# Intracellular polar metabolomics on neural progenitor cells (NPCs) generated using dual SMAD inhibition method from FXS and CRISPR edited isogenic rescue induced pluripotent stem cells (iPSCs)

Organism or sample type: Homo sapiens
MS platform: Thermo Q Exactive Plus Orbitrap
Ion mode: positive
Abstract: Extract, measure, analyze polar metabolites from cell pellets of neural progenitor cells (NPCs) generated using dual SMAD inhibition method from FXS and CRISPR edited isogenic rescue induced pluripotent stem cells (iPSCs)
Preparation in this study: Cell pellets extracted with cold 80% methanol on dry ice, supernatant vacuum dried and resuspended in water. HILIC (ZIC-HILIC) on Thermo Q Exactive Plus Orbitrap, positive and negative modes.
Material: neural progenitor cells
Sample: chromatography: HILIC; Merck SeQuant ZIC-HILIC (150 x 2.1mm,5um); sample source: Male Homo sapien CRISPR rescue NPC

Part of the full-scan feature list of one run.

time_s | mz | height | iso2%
9 | 275.123 | 6.2e4 | -
10 | 173.071 | 7.2e4 | -
10 | 215.081 | 6.3e4 | -
10 | 139.988 | 6.2e4 | -
11 | 118.091 | 1.4e5 | -
11 | 225.131 | 7.5e4 | -
11 | 237.087 | 6.1e4 | -
11 | 163.112 | 5.5e4 | -
13 | 240.142 | 7.8e4 | -
13 | 232.108 | 6.0e4 | -
14 | 219.076 | 5.2e4 | -
19 | 128.082 | 1.2e5 | -
19 | 157.045 | 8.9e4 | -
19 | 176.070 | 8.7e4 | -
19 | 273.121 | 7.6e4 | -
19 | 87.044 | 7.1e4 | -
19 | 268.132 | 7.1e4 | -
20 | 127.087 | 5.7e5 | -
20 | 176.875 | 1.1e5 | -
20 | 170.100 | 7.6e4 | -
20 | 200.111 | 6.3e4 | -
20 | 174.112 | 5.8e4 | -
21 | 277.095 | 1.1e5 | -
21 | 222.076 | 9.6e4 | -
21 | 216.066 | 8.4e4 | -
21 | 232.118 | 7.3e4 | -
21 | 190.086 | 7.1e4 | -
21 | 189.066 | 7.0e4 | -
21 | 129.055 | 6.7e4 | -
21 | 238.107 | 6.0e4 | -
21 | 180.129 | 5.5e4 | -
23 | 94.930 | 2.1e5 | -
23 | 122.096 | 9.7e4 | -
23 | 173.071 | 9.6e4 | -
23 | 163.123 | 7.9e4 | -
23 | 146.137 | 7.6e4 | -
23 | 226.118 | 7.1e4 | -
23 | 193.002 | 7.0e4 | -
23 | 103.087 | 6.9e4 | -
24 | 187.086 | 6.5e4 | -
26 | 220.097 | 7.1e4 | -
26 | 124.052 | 6.8e4 | -
26 | 218.081 | 6.5e4 | -
26 | 215.081 | 5.9e4 | -
26 | 277.104 | 5.4e4 | -
27 | 257.960 | 8.4e4 | -
27 | 268.076 | 7.8e4 | -
27 | 268.134 | 7.1e4 | -
27 | 228.123 | 6.8e4 | -
29 | 260.112 | 9.9e4 | -
29 | 282.119 | 8.3e4 | -
29 | 82.066 | 8.3e4 | -
29 | 118.065 | 6.8e4 | -
30 | 169.072 | 2.3e5 | -
30 | 182.048 | 1.1e5 | -
30 | 406.167 | 8.2e4 | -
30 | 319.072 | 7.0e4 | -
30 | 245.150 | 5.2e4 | -
31 | 252.048 | 7.6e4 | -
31 | 105.104 | 7.0e4 | -
31 | 284.196 | 6.6e4 | -
31 | 205.064 | 6.2e4 | -
33 | 136.067 | 1.6e5 | -
33 | 268.149 | 8.3e4 | -
33 | 134.071 | 8.1e4 | -
33 | 432.280 | 7.2e4 | -
33 | 265.118 | 6.4e4 | -
36 | 304.299 | 7.3e4 | -
36 | 283.175 | 7.3e4 | -
36 | 171.138 | 6.3e4 | -
37 | 106.086 | 2.0e5 | -
37 | 136.067 | 1.8e5 | -
37 | 126.091 | 1.2e5 | -
37 | 150.091 | 8.7e4 | -
37 | 156.102 | 8.1e4 | -
37 | 388.254 | 6.6e4 | -
37 | 196.080 | 6.1e4 | -
37 | 160.076 | 6.0e4 | -
39 | 98.072 | 5.2e5 | -
39 | 140.070 | 2.4e5 | -
39 | 178.133 | 9.6e4 | -
39 | 141.121 | 9.2e4 | -
39 | 174.102 | 6.8e4 | -
39 | 200.111 | 6.7e4 | -
39 | 180.129 | 6.2e4 | -
39 | 116.090 | 5.6e4 | -
40 | 195.106 | 9.5e4 | -
40 | 115.070 | 7.1e4 | -
40 | 142.106 | 5.9e4 | -
40 | 139.988 | 5.9e4 | -
41 | 146.081 | 5.9e5 | -
41 | 136.056 | 1.6e5 | -
41 | 87.056 | 8.3e4 | -
43 | 120.056 | 7.5e4 | -
43 | 169.133 | 6.6e4 | -
43 | 171.153 | 5.5e4 | -
44 | 140.070 | 2.3e5 | -
46 | 175.108 | 7.5e4 | -
46 | 171.145 | 6.1e4 | -
46 | 186.221 | 5.4e4 | -
